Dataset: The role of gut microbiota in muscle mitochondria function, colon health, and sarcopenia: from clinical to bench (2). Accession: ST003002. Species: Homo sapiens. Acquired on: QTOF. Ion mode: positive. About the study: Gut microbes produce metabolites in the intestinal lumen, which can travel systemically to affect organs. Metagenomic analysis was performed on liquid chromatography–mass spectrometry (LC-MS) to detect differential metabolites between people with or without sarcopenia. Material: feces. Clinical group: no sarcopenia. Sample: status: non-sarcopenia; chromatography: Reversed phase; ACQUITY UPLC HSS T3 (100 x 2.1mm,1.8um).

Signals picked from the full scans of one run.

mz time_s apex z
187.108 72 9.9e2 -
215.139 72 5.7e2 -
145.098 72 5.2e2 -
144.066 72 3.6e2 -
170.046 72 3.1e2 -
428.286 72 2.3e2 -
98.060 72 6.9e2 -
266.186 72 5.2e2 -
163.122 72 4.2e2 -
305.056 72 4.2e2 -
300.119 72 3.4e2 -
286.145 72 3.2e2 -
198.074 73 1.2e3 -
185.165 73 6.6e2 -
198.124 73 4.2e2 -
244.129 73 1.4e3 -
271.140 73 5.2e2 -
100.076 73 4.5e2 -
300.238 73 4.2e2 -
188.055 73 3.7e2 -
261.144 74 6.7e2 -
122.096 74 5.6e2 -
259.129 74 4.4e2 -
233.186 74 3.9e2 -
84.045 74 3.1e2 -
283.187 74 1.5e3 -
235.992 74 8.6e2 -
225.087 74 5.9e2 -
128.071 74 5.5e2 -
229.154 74 5.5e2 -
164.079 74 5.4e2 -
113.994 74 4.4e2 -
156.979 74 4.3e2 -
202.033 74 4.2e2 -
114.102 74 4.2e2 -
204.123 74 4.0e2 -
283.058 74 3.7e2 -
243.097 75 9.8e2 -
186.149 75 4.7e2 -
140.034 75 4.4e2 -
221.027 75 4.3e2 -
186.054 75 3.6e2 -
169.097 75 2.8e2 -
170.093 75 9.0e2 -
346.197 75 6.5e2 -
262.068 75 5.3e2 -
270.142 75 4.6e2 -
137.107 75 4.2e2 -
122.024 75 3.8e2 -
189.159 75 3.1e2 -
165.131 76 9.6e2 -
87.044 76 6.8e2 -
209.128 76 4.1e2 -
196.097 76 3.5e2 -
178.986 76 3.1e2 -
267.057 76 5.2e2 -
206.120 77 1.1e3 -
427.229 77 8.5e2 -
251.074 77 3.7e2 -
269.087 77 1.6e3 -
185.997 77 1.1e3 -
242.113 77 9.2e2 -
207.149 77 7.6e2 -
410.179 77 5.7e2 -
94.041 77 4.2e2 -
255.170 77 4.1e2 -
77.039 77 3.7e2 -
138.092 78 8.0e2 -
167.056 78 7.6e2 -
307.044 78 7.2e2 -
113.034 78 3.8e2 -
155.082 78 3.6e2 -
215.102 78 3.5e2 -
74.061 78 8.6e2 -
173.078 78 7.8e2 -
103.055 78 4.7e2 -
56.966 78 3.9e2 -
185.092 79 1.7e3 -
284.099 79 1.6e3 -
186.124 79 6.4e2 -
306.080 79 4.2e2 -
144.066 79 3.7e2 -
198.088 80 1.1e3 -
233.186 80 5.8e2 -
296.161 80 3.7e2 -
312.156 80 3.1e2 -
195.114 80 3.0e2 -
329.146 80 6.6e2 -
306.165 81 7.3e2 -
136.930 81 5.8e2 -
480.229 81 5.2e2 -
221.128 81 6.0e2 -
226.128 82 5.6e2 -
166.096 82 3.4e2 -
393.197 82 9.5e2 -
227.149 82 7.7e2 -
303.166 82 6.9e2 -
494.209 83 3.5e2 -
217.191 83 1.3e3 -
179.964 83 5.0e2 -
51.477 83 2.9e2 -
101.060 84 2.7e2 -
78.023 84 3.4e2 -
153.066 84 3.1e2 -
139.123 85 5.4e2 -
182.092 85 9.5e2 -
267.097 85 3.1e2 -
275.075 86 7.6e2 -
168.064 86 6.4e2 -
239.137 86 5.6e2 -
160.108 86 3.9e2 -
146.081 86 3.7e2 -
159.030 86 3.3e2 -
189.124 86 8.2e2 -
126.091 87 1.2e3 -
174.149 87 7.2e2 -
375.214 87 5.0e2 -
241.094 87 4.6e2 -
209.129 87 4.1e2 -
291.048 87 4.1e2 -
113.108 87 9.3e2 -
140.081 87 8.5e2 -
143.118 87 5.6e2 -
159.077 87 5.4e2 -
229.118 87 3.5e2 -
84.081 88 1.3e3 -
186.149 88 5.0e2 -
126.999 88 3.2e2 -
181.058 88 6.2e2 -
268.104 89 9.2e2 -
198.062 89 6.5e2 -
106.029 89 5.6e2 -
262.164 89 4.9e2 -
290.086 89 5.9e2 -
334.160 89 4.7e2 -
253.118 90 1.1e3 -
145.008 90 6.4e2 -
111.984 90 3.5e2 -
170.079 90 3.2e2 -
229.154 90 3.1e2 -
285.155 90 1.1e3 -
143.019 90 5.2e2 -
135.030 90 4.4e2 -
280.202 90 2.8e2 -
158.081 91 1.5e3 -
98.060 91 3.2e2 -
180.063 91 2.9e2 -
53.020 91 6.5e2 -
159.994 91 3.1e2 -
78.968 91 3.0e2 -
200.023 91 3.0e2 -
78.023 91 2.9e2 -
296.161 91 2.7e2 -
255.145 92 7.6e2 -
124.039 92 1.2e3 -
231.145 92 6.8e2 -
338.138 92 5.9e2 -
205.969 92 5.6e2 -
246.995 92 3.5e2 -
190.945 93 1.6e3 -
94.041 93 3.0e2 -
287.972 93 2.8e2 -
483.196 93 7.1e2 -
126.022 93 5.0e2 -
115.952 93 3.4e2 -
56.966 93 3.2e2 -
244.129 93 3.0e2 -
150.093 93 2.7e2 -
78.035 94 1.7e3 -
98.962 94 5.9e2 -
158.937 94 4.5e2 -
245.161 94 4.3e2 -
190.107 94 3.1e2 -
242.113 94 3.0e2 -
113.964 95 6.8e2 -
229.118 95 4.0e2 -
169.134 95 3.5e2 -
151.123 95 8.7e2 -
100.076 95 7.4e2 -
283.130 95 3.7e2 -
393.197 95 3.5e2 -
245.186 95 3.4e2 -
337.173 95 3.1e2 -
201.124 95 3.1e2 -
138.092 95 3.0e2 -
241.116 95 2.9e2 -
281.150 96 3.8e2 -
465.187 96 3.1e2 -
220.137 96 3.1e2 -
177.948 96 3.9e2 -
156.978 96 3.7e2 -
114.091 96 3.0e2 -
209.129 96 2.9e2 -
257.149 97 5.9e2 -
187.065 97 1.1e3 -
86.060 97 3.8e2 -
190.988 97 3.1e2 -
172.977 98 1.6e3 -
82.998 98 1.3e3 -
70.981 98 8.8e2 -
